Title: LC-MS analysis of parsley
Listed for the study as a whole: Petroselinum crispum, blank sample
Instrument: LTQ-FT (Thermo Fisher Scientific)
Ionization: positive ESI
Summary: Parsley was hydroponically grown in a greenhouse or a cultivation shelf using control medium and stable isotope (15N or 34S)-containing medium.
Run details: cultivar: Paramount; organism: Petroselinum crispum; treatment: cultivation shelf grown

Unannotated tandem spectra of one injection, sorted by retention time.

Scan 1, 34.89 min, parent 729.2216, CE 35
BEGIN PEAKS
304.3292	28
394.9377	59
479.8561	27
516.9737	62
517.8340	22
518.0925	25
519.3318	26
519.5885	41
561.2001	86
562.0771	29
562.9523	80
565.6118	25
595.3746	22
614.3070	22
614.3786	30
614.7432	52
675.7649	33
691.1277	100
END PEAKS

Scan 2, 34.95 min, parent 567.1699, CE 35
BEGIN PEAKS
380.2847	22
402.3803	25
439.8245	22
481.1363	35
508.5638	22
516.9708	63
517.4812	21
517.7202	100
519.2127	49
520.2134	22
520.7126	26
531.2072	65
538.4838	33
560.3250	67
561.2008	60
562.9572	81
565.5406	22
565.6187	21
END PEAKS

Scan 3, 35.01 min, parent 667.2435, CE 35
BEGIN PEAKS
172.8896	13
261.7816	13
340.9388	13
481.1392	41
482.1046	23
516.9747	48
517.7186	78
517.9723	20
519.2138	68
553.0746	13
560.1570	13
560.3232	36
560.7615	14
561.1968	48
562.0757	62
612.6494	59
614.3378	100
614.7462	65
END PEAKS

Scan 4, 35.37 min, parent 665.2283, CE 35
BEGIN PEAKS
181.1288	21
280.1130	17
483.7243	34
502.7711	17
502.9497	18
516.9755	93
517.9977	21
518.0882	27
518.8362	36
519.2172	45
519.3482	20
520.7052	28
560.7663	20
561.1992	70
562.0764	100
610.6758	26
614.3572	63
614.7459	94
END PEAKS

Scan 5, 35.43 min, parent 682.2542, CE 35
BEGIN PEAKS
341.1242	40
394.9494	48
509.9014	23
516.2299	33
516.9742	100
518.8409	40
519.2166	50
519.5896	28
560.7601	29
561.6215	22
562.0734	64
562.1864	23
562.9597	95
612.6497	80
614.3818	35
614.7465	62
620.3976	26
675.7513	51
END PEAKS

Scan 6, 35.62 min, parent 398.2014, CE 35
BEGIN PEAKS
97.1244	6
136.9034	6
152.0504	11
152.0695	7
164.1832	6
164.2003	8
202.9889	8
219.1228	15
255.7139	10
259.0810	49
267.9947	6
268.0602	6
278.9254	6
281.7036	6
295.1026	100
391.3979	6
394.9229	10
394.9527	17
END PEAKS

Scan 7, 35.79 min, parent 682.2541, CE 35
BEGIN PEAKS
205.8766	29
243.9741	19
394.9478	74
425.3994	25
481.7830	25
516.9753	34
519.2167	99
560.3211	66
561.1996	46
562.8084	23
563.8384	55
613.6938	21
614.3526	100
615.7931	42
674.4822	32
675.7468	80
677.6439	28
677.9901	21
END PEAKS

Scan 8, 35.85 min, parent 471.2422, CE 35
BEGIN PEAKS
122.0854	29
134.8607	35
148.9085	34
162.0631	27
166.9762	33
191.0105	26
201.0694	28
214.9466	41
214.9782	31
214.9887	25
263.2852	34
339.2018	92
379.9248	24
394.9301	100
394.9615	33
398.3873	25
425.1963	26
433.0382	34
END PEAKS

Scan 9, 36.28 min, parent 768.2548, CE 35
BEGIN PEAKS
231.0496	41
287.6964	17
375.0941	24
393.1024	74
411.1135	94
436.2300	18
479.8498	24
481.1349	41
516.9775	22
517.7193	52
560.7587	18
562.9566	72
563.8427	42
614.3130	100
615.7956	19
677.0282	33
691.0958	80
747.0846	36
END PEAKS

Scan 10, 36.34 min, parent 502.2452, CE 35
BEGIN PEAKS
207.0531	3
238.1755	3
238.2180	4
321.8995	3
339.2493	4
418.1660	4
420.2860	3
425.4393	4
448.1816	9
449.3577	3
466.1906	94
471.0037	3
471.0999	3
472.9260	4
483.7281	10
484.2012	100
485.1093	4
485.3737	4
END PEAKS

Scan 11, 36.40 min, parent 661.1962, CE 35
BEGIN PEAKS
172.1320	23
237.1124	77
453.9631	19
479.8438	42
480.5003	44
481.2047	22
482.5844	22
510.1332	20
517.5940	29
517.7217	45
518.1004	44
547.1979	33
560.3240	44
560.7678	32
561.2028	34
561.6334	32
612.6505	56
614.3171	100
END PEAKS

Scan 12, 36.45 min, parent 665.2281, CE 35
BEGIN PEAKS
193.8044	21
479.7840	18
479.8542	27
480.4922	43
481.1374	59
481.8829	19
492.1057	18
516.9762	80
517.4654	21
517.7203	96
518.2021	21
519.2166	100
520.2195	28
520.7202	30
583.0939	28
612.6508	35
614.3378	85
614.7389	49
END PEAKS

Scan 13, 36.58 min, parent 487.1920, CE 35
BEGIN PEAKS
152.0450	4
173.9580	4
175.9448	6
208.7620	4
263.3227	6
279.0983	5
279.1635	4
307.8899	4
325.1161	10
325.1399	100
357.1118	8
450.5084	12
453.2744	4
465.6849	4
480.1677	10
480.5698	4
481.1357	18
483.7231	11
END PEAKS

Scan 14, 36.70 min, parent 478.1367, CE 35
BEGIN PEAKS
125.0660	26
150.1391	24
150.1534	29
170.1830	29
186.1501	31
223.0816	30
237.2320	32
285.0596	29
325.8465	24
326.8454	28
365.1295	25
365.1880	30
380.2124	29
380.3207	26
392.1371	100
397.8124	23
431.6845	27
459.3817	24
END PEAKS

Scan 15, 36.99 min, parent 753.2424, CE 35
BEGIN PEAKS
425.2894	37
479.8517	29
482.1003	34
483.0792	19
483.7261	44
516.9747	69
517.7178	70
519.2114	43
520.7129	32
562.9537	88
563.8367	38
613.6988	32
614.2990	57
614.7458	68
674.4873	33
691.0872	100
747.0828	46
748.6445	47
END PEAKS

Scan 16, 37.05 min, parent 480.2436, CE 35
BEGIN PEAKS
133.8255	10
154.8722	11
209.9820	10
228.2527	11
235.0667	10
235.1089	9
259.0823	21
295.1027	40
313.7022	18
317.0655	100
317.0893	9
318.0685	23
361.7350	13
394.6555	10
394.8399	8
395.0970	9
419.8410	18
460.7379	39
END PEAKS

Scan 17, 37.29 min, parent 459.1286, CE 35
BEGIN PEAKS
326.0403	8
327.0872	100
END PEAKS

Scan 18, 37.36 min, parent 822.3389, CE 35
BEGIN PEAKS
516.9745	43
517.7204	43
519.2152	58
519.5927	27
520.9677	19
561.1974	47
563.8326	26
564.7231	29
572.5909	19
613.6948	23
614.3382	100
614.7493	57
677.0320	36
691.1257	83
747.0919	43
750.2076	41
751.7739	22
789.8571	52
END PEAKS

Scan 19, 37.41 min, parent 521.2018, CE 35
BEGIN PEAKS
205.9712	13
216.8512	18
272.2145	16
357.8570	15
403.2103	15
425.3124	41
450.5113	39
450.7907	13
481.0422	14
483.5103	13
483.7249	33
490.5051	13
494.4381	24
516.9758	66
517.7201	100
518.0944	36
518.4644	28
519.2147	79
END PEAKS

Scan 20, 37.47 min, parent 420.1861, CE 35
BEGIN PEAKS
122.8864	28
122.9168	39
163.0756	43
163.0848	32
163.0957	50
219.0141	31
219.0330	43
242.9008	34
262.9114	28
295.0222	34
295.1015	100
308.7873	33
338.2070	66
366.2872	33
397.2222	44
416.3417	33
END PEAKS

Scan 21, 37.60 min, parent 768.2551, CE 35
BEGIN PEAKS
264.8818	21
272.0051	16
425.3041	34
516.9758	66
517.7201	76
519.2146	56
520.7243	18
552.2847	18
560.3249	53
562.0757	61
562.9564	73
563.8325	34
610.5751	36
613.6905	31
614.3176	100
655.5407	17
677.0293	38
691.1377	37
END PEAKS

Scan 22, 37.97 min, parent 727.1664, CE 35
BEGIN PEAKS
271.0598	4
317.0656	30
359.0761	4
433.1132	18
479.1187	100
481.1377	4
516.9777	5
517.7211	4
547.1102	7
565.1205	23
595.1680	15
614.3424	8
677.0289	3
691.1337	5
END PEAKS

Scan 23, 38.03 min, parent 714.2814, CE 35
BEGIN PEAKS
425.3048	50
450.5046	38
483.0776	37
516.9747	52
517.5889	35
517.7195	89
518.0973	45
519.2156	94
559.8900	37
560.3268	65
562.0740	66
562.9540	68
613.6970	53
614.3248	87
614.7442	47
623.0603	31
675.7559	62
691.1161	100
END PEAKS

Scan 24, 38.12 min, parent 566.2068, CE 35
BEGIN PEAKS
167.8633	26
193.8954	22
337.7473	18
429.8166	26
446.8950	21
480.3004	20
480.4951	49
480.8181	24
483.0730	29
516.9792	67
517.7191	100
519.2148	47
519.9731	19
520.2087	27
560.3250	73
560.7626	39
562.9551	84
563.8375	57
END PEAKS

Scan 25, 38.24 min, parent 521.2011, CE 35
BEGIN PEAKS
162.1298	16
189.7693	15
216.0070	22
323.0021	26
386.8771	17
386.9911	16
425.3250	49
479.8529	17
480.4954	27
483.7248	32
484.1973	16
489.0479	15
516.9800	42
517.7212	100
518.0867	28
518.4649	43
518.8411	42
519.2162	49
END PEAKS

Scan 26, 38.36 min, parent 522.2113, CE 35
BEGIN PEAKS
267.0606	13
270.3006	14
341.1350	22
342.1266	52
343.1396	100
345.1884	79
450.5066	21
479.8541	16
480.4901	18
481.1389	40
482.1054	21
516.9752	53
517.6096	11
517.7192	82
518.0888	31
518.4636	35
518.8400	27
519.2143	61
END PEAKS

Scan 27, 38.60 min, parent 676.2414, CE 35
BEGIN PEAKS
183.9738	22
325.3542	25
377.2628	18
425.3267	35
460.7664	42
481.5599	21
481.7823	19
516.7305	20
516.9758	64
517.7200	92
518.0911	19
518.4607	28
519.2150	100
531.1060	27
562.9594	42
610.5673	43
612.6552	54
613.6915	33
END PEAKS

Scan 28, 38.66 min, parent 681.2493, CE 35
BEGIN PEAKS
249.1237	100
381.1659	28
425.3108	10
470.3397	5
482.1048	8
517.5966	5
517.7217	17
518.2313	6
518.4629	12
519.2142	24
537.5709	6
543.2199	21
560.3244	15
562.0754	18
562.9548	12
591.0879	5
610.5714	12
677.0277	17
END PEAKS

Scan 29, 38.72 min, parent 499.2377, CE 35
BEGIN PEAKS
126.0759	26
163.8181	15
163.8312	17
228.0057	28
228.0344	18
321.0801	36
335.1234	100
335.1965	13
399.7892	18
415.3459	19
448.5372	22
448.7383	19
449.7474	14
449.9483	22
450.5142	31
481.1663	29
482.4254	14
489.1964	21
END PEAKS

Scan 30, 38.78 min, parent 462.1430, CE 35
BEGIN PEAKS
300.0902	100
END PEAKS

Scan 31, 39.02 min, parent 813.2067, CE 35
BEGIN PEAKS
271.0598	46
425.3133	30
433.1154	40
518.4715	31
518.8423	26
519.1147	30
519.2157	53
562.9561	67
563.8358	25
595.1638	44
612.6509	25
614.3376	100
651.1580	80
675.7571	35
677.0276	40
691.1277	63
747.1005	30
750.2080	56
END PEAKS

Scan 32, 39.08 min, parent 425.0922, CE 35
BEGIN PEAKS
124.8413	28
124.8613	34
124.8643	37
152.0373	26
152.0620	38
172.0728	28
212.2326	34
225.2290	26
264.0277	29
279.2122	30
284.9070	48
286.1775	30
303.0713	100
370.2665	29
388.8645	30
389.0696	70
407.0844	90
407.2517	33
END PEAKS

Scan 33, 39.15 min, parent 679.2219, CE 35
BEGIN PEAKS
425.2794	19
479.8515	31
479.8996	20
481.1338	26
517.7209	94
519.2149	100
519.2921	20
520.0943	23
520.3418	21
560.3207	46
561.1984	79
562.0775	90
565.6281	33
610.5641	46
612.6569	63
613.6845	21
673.2259	46
677.0273	54
END PEAKS

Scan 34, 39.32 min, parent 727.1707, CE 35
BEGIN PEAKS
310.7616	21
425.3028	33
450.5092	27
481.1344	51
517.7178	100
519.2132	66
520.2156	26
560.3240	57
562.5138	30
562.9551	73
565.1328	23
610.5689	32
613.7037	42
613.8418	23
615.7960	26
675.7534	43
677.0298	39
691.1084	69
END PEAKS

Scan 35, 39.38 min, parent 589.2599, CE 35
BEGIN PEAKS
152.1188	27
425.2950	34
481.1375	64
481.7739	48
483.0020	29
500.2412	25
510.1943	25
517.5892	27
518.7009	26
518.8461	30
519.2146	100
519.5847	25
520.7200	42
525.9668	27
560.3266	54
562.9557	87
563.8385	54
564.7214	44
END PEAKS

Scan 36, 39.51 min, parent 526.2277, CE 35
BEGIN PEAKS
147.0728	48
147.0916	52
164.9658	57
164.9723	51
172.9917	67
191.0643	53
223.8566	94
408.2738	61
408.3311	100
413.4756	83
415.8009	62
415.9253	53
426.6624	72
426.7738	64
450.6944	64
502.3018	47
506.3167	59
508.3645	78
END PEAKS

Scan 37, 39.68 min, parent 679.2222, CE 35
BEGIN PEAKS
394.9085	8
480.1654	8
481.1346	19
491.2057	7
501.1921	31
516.9779	19
517.7214	23
518.8398	9
519.2146	26
520.3428	10
527.2112	12
538.0115	8
561.1981	17
610.2241	16
611.2299	100
614.3199	39
663.2596	9
677.0274	10
END PEAKS

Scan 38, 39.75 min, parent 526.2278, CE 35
BEGIN PEAKS
311.1278	4
323.1286	5
341.1388	22
342.1419	6
359.1491	7
491.1924	100
492.1959	32
END PEAKS

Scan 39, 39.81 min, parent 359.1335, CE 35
BEGIN PEAKS
163.0754	7
235.0959	5
291.1012	9
295.0829	4
311.1279	8
313.0920	100
323.1277	6
341.1390	42
END PEAKS

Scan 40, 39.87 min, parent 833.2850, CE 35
BEGIN PEAKS
463.0320	24
480.4938	23
516.9764	40
517.7158	60
518.4627	49
519.5927	30
560.3241	65
561.2726	23
562.0743	74
563.8412	35
612.6415	25
613.6975	28
614.3173	100
677.0319	44
691.1060	92
747.0928	61
750.2083	65
789.8300	53
END PEAKS

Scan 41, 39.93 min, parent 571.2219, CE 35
BEGIN PEAKS
277.2216	32
304.0535	26
425.3120	40
451.0728	25
468.8140	20
479.8547	43
481.1364	50
482.0953	24
517.7206	91
518.8447	33
519.2141	100
530.6263	34
552.3055	20
561.2012	81
562.0802	63
562.3969	21
562.5204	20
563.8383	48
END PEAKS

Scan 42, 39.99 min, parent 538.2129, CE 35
BEGIN PEAKS
272.2989	16
350.0280	21
412.8625	21
450.5105	45
480.4975	39
481.1387	65
481.2449	17
481.7799	43
495.3457	26
516.9774	88
517.7200	100
517.8325	17
518.5923	25
518.8325	28
519.2155	39
529.1584	23
529.4043	19
533.5670	17
END PEAKS

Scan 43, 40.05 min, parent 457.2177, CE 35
BEGIN PEAKS
249.1229	100
250.1265	16
411.1758	8
426.1753	4
END PEAKS

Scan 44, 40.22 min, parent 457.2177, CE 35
BEGIN PEAKS
249.1236	100
411.1770	11
END PEAKS

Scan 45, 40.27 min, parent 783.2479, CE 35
BEGIN PEAKS
287.0551	16
516.9763	4
517.0973	5
517.7204	5
535.1085	100
577.1204	4
614.3029	7
675.7570	3
748.6493	4
750.2108	4
END PEAKS

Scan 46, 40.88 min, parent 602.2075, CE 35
BEGIN PEAKS
163.8053	29
423.1972	27
425.2879	49
437.2140	39
455.2230	41
517.7221	100
518.8392	41
519.2184	70
519.3171	22
538.3152	33
546.1846	23
548.5194	24
561.1969	71
562.0701	44
563.5162	23
563.8350	63
578.4362	27
584.2646	72
END PEAKS

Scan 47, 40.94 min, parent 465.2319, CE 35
BEGIN PEAKS
136.1048	12
136.1123	14
139.0087	10
148.1136	11
154.1768	13
167.2031	12
173.8305	11
173.8676	16
179.0869	13
179.1080	11
189.7762	15
234.1469	12
272.8531	12
312.1284	41
378.1500	74
402.1505	100
425.2869	39
450.5031	24
END PEAKS

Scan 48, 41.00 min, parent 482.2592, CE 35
BEGIN PEAKS
145.1238	28
174.8843	32
222.0101	29
252.8342	32
256.7925	39
321.3015	29
327.6636	35
327.6841	34
333.0322	34
333.0864	40
333.1298	33
376.9207	31
394.1492	92
425.2988	100
449.5276	34
458.3350	33
458.4657	28
469.5396	31
END PEAKS

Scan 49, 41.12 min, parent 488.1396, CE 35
BEGIN PEAKS
325.0700	6
326.1600	100
END PEAKS

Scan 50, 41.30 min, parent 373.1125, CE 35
BEGIN PEAKS
114.0427	64
134.8927	65
215.0279	60
215.0715	64
225.0774	70
225.0974	61
225.1651	57
225.1841	60
237.0197	70
292.6864	68
292.7301	74
299.8709	58
314.0074	72
314.1026	58
358.6875	74
366.8125	100
END PEAKS

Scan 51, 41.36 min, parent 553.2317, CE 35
BEGIN PEAKS
177.0876	27
211.0964	73
241.7263	26
423.2909	30
425.3002	73
451.0749	30
451.2087	26
480.8145	34
481.1382	65
483.7256	44
516.9730	100
517.3547	31
518.0827	27
518.9428	36
519.2160	56
519.4515	27
519.5940	53
539.9272	26
END PEAKS

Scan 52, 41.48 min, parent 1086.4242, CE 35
BEGIN PEAKS
425.2956	35
481.7818	35
518.0923	43
518.4642	56
518.8412	47
519.2133	100
561.1953	62
562.9543	66
612.6525	90
673.2254	80
677.0380	47
747.0935	74
748.6516	59
839.1753	44
847.0739	50
959.6689	73
960.8133	35
967.4372	68
END PEAKS

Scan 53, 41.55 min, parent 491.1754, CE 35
BEGIN PEAKS
144.1302	4
159.0306	3
315.1343	100
316.1433	7
343.1314	7
425.2866	5
END PEAKS

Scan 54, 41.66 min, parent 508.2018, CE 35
BEGIN PEAKS
180.0673	100
225.0948	67
225.1882	69
281.9329	58
307.6967	64
307.8093	52
313.8682	57
313.8943	55
313.9213	85
326.7133	77
326.7852	84
354.8561	58
368.7321	63
382.1956	70
394.7494	66
394.9391	99
501.4376	54
501.8073	64
END PEAKS

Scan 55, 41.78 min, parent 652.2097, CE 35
BEGIN PEAKS
368.7425	20
425.3125	22
480.4916	23
481.1343	46
516.9756	86
518.0954	44
518.8294	22
519.2150	100
520.2208	26
520.3484	27
520.7194	32
527.0186	21
561.2019	79
562.5121	20
562.9567	39
563.8372	43
610.5711	33
614.7413	48
END PEAKS

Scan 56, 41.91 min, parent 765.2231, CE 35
BEGIN PEAKS
311.1284	23
323.1284	20
483.7236	15
516.9742	14
523.1597	19
541.1733	40
559.1821	100
560.3274	19
561.2006	15
589.1931	34
610.5717	14
614.2877	50
614.7438	20
675.7538	19
677.0270	27
735.2168	14
748.6453	14
750.2072	17
END PEAKS

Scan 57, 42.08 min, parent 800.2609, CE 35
BEGIN PEAKS
425.3073	46
480.1748	41
481.1358	58
483.7231	46
516.9759	86
517.7213	100
519.2128	74
561.1998	66
562.9539	84
610.5673	56
612.6417	35
614.3452	46
614.7435	83
615.7994	39
674.4873	53
675.7582	87
747.0919	62
748.6512	63
END PEAKS

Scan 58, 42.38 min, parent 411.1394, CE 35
BEGIN PEAKS
109.1196	6
115.9519	6
147.1713	7
147.1768	7
201.0886	10
201.1301	10
276.8418	8
281.1398	8
281.2108	6
281.2531	6
320.3118	7
371.3915	7
385.8080	7
393.1302	100
394.8415	10
397.7378	12
397.8028	10
END PEAKS

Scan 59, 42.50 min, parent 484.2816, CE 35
BEGIN PEAKS
284.1606	3
344.2696	3
366.2023	11
404.2905	7
420.2858	16
422.3013	7
438.2964	5
448.2807	19
466.2907	100
467.2947	5
END PEAKS

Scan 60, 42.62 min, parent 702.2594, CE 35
BEGIN PEAKS
482.1055	39
502.6540	49
518.0938	39
520.3371	43
552.9199	77
560.3208	47
561.2067	39
562.0805	51
562.5105	37
562.9539	72
610.5739	42
612.6523	95
613.6933	41
614.3505	100
614.7454	94
673.2265	70
675.7516	74
677.0240	85
END PEAKS

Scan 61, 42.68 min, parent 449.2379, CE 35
BEGIN PEAKS
131.0964	9
131.1043	9
137.9985	10
160.1956	15
163.8144	17
296.9370	10
311.9886	12
325.1076	35
337.1066	59
355.1187	100
373.1285	90
395.2254	20
401.4067	9
401.4616	12
405.7785	11
405.9225	12
425.3024	25
426.4328	17
END PEAKS

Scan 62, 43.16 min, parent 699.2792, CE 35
BEGIN PEAKS
271.0602	52
272.0636	41
460.7626	23
482.1031	21
516.9786	25
518.8406	26
519.2156	30
520.7166	21
562.0735	46
562.9559	66
565.1559	24
566.1583	100
567.1627	36
610.5775	18
612.6503	46
613.6900	17
673.2313	18
677.0278	24
END PEAKS

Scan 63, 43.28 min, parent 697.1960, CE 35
BEGIN PEAKS
271.0598	58
403.1021	13
433.1120	32
450.5072	3
481.1301	4
483.0719	3
516.9761	8
519.2106	6
552.9299	3
562.0751	3
562.9528	7
565.1544	100
614.3445	7
677.0250	5
END PEAKS

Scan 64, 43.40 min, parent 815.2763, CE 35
BEGIN PEAKS
425.2995	20
483.7269	33
516.2289	19
516.9739	36
519.9426	16
552.8583	14
561.1960	48
562.0745	44
562.5149	16
562.9536	56
613.6976	23
614.3146	100
614.7418	45
615.7964	22
747.0945	41
748.6516	40
749.4374	14
750.2134	43
END PEAKS

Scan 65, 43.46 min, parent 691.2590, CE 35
BEGIN PEAKS
425.2968	26
450.5087	24
460.7396	24
468.0497	21
483.0748	26
498.2459	24
516.9730	21
517.7191	72
518.0924	19
519.2176	71
537.4902	16
562.5172	19
562.9558	60
563.8359	21
614.3072	100
614.7427	44
615.7940	26
675.7527	27
END PEAKS

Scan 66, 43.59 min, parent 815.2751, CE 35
BEGIN PEAKS
425.3233	30
460.7606	23
479.8581	29
480.4933	36
481.1336	30
517.7213	24
519.2145	65
520.3346	25
560.3260	46
587.1918	31
613.6989	34
614.3433	100
614.7448	58
653.2233	100
745.4946	21
747.0954	56
748.6486	59
750.2108	62
END PEAKS

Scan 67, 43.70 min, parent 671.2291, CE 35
BEGIN PEAKS
278.1676	13
359.4168	9
368.9091	15
394.9954	11
460.7563	15
500.9526	10
501.0159	14
502.3983	11
517.7958	12
518.4651	28
519.2155	83
545.6782	13
552.6199	15
562.9542	60
563.8416	38
577.6326	11
610.5697	39
614.3196	100
END PEAKS

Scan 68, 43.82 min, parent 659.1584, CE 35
BEGIN PEAKS
479.8542	34
483.0674	30
489.1913	72
497.1083	70
516.2317	27
516.9794	41
517.7204	93
519.2309	26
537.2123	61
560.7498	21
562.0751	48
562.9617	50
563.8378	42
590.3664	26
610.5724	49
613.8019	23
615.1728	100
615.7923	32
END PEAKS

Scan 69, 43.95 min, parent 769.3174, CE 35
BEGIN PEAKS
249.1232	93
299.7028	22
460.7493	40
464.5396	24
479.8580	33
480.4942	34
481.1357	61
483.2035	21
518.8422	22
519.2136	100
528.6792	22
561.6329	31
562.9533	65
563.8356	47
564.7229	43
677.0247	79
747.0970	63
748.6498	37
END PEAKS

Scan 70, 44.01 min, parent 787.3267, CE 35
BEGIN PEAKS
460.7508	36
516.9728	48
518.8392	60
519.2141	44
552.9256	60
559.4613	45
560.3235	88
562.0742	66
562.9521	41
577.2326	36
612.6499	77
613.6930	50
614.3667	61
614.7458	100
615.7914	49
747.0965	73
748.6427	64
750.2095	75
END PEAKS

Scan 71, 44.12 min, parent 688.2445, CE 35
BEGIN PEAKS
450.5056	27
460.7481	21
483.7272	30
517.5992	17
517.7221	43
519.2151	65
560.3317	22
560.7618	18
562.0770	53
562.9550	68
563.8403	19
613.6967	26
614.3353	100
614.7428	53
615.7917	22
674.4901	26
675.7503	42
677.0273	38
END PEAKS

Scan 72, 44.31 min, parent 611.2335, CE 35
BEGIN PEAKS
197.2471	33
394.9468	26
425.3234	45
447.7944	21
460.7604	39
502.6682	23
517.1051	28
517.7178	100
518.8373	40
519.2158	35
519.4154	25
520.8808	25
534.6415	29
538.7617	32
539.7708	21
559.8813	24
560.3231	53
561.1979	77
END PEAKS

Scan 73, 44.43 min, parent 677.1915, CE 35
BEGIN PEAKS
285.7303	20
317.8444	20
460.7538	31
475.1443	21
479.8526	38
516.9749	76
517.7205	100
519.2153	84
520.8472	31
540.3792	25
560.3252	35
561.1998	51
562.0759	81
563.8365	37
613.6989	43
614.3497	40
614.7438	84
615.8019	39
END PEAKS

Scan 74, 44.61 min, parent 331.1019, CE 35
BEGIN PEAKS
165.0656	4
209.1173	100
210.1205	15
243.1059	3
252.9986	5
259.0164	13
284.0964	3
284.1317	100
285.1353	27
307.1740	5
313.0945	30
313.1105	52
314.1136	11
END PEAKS
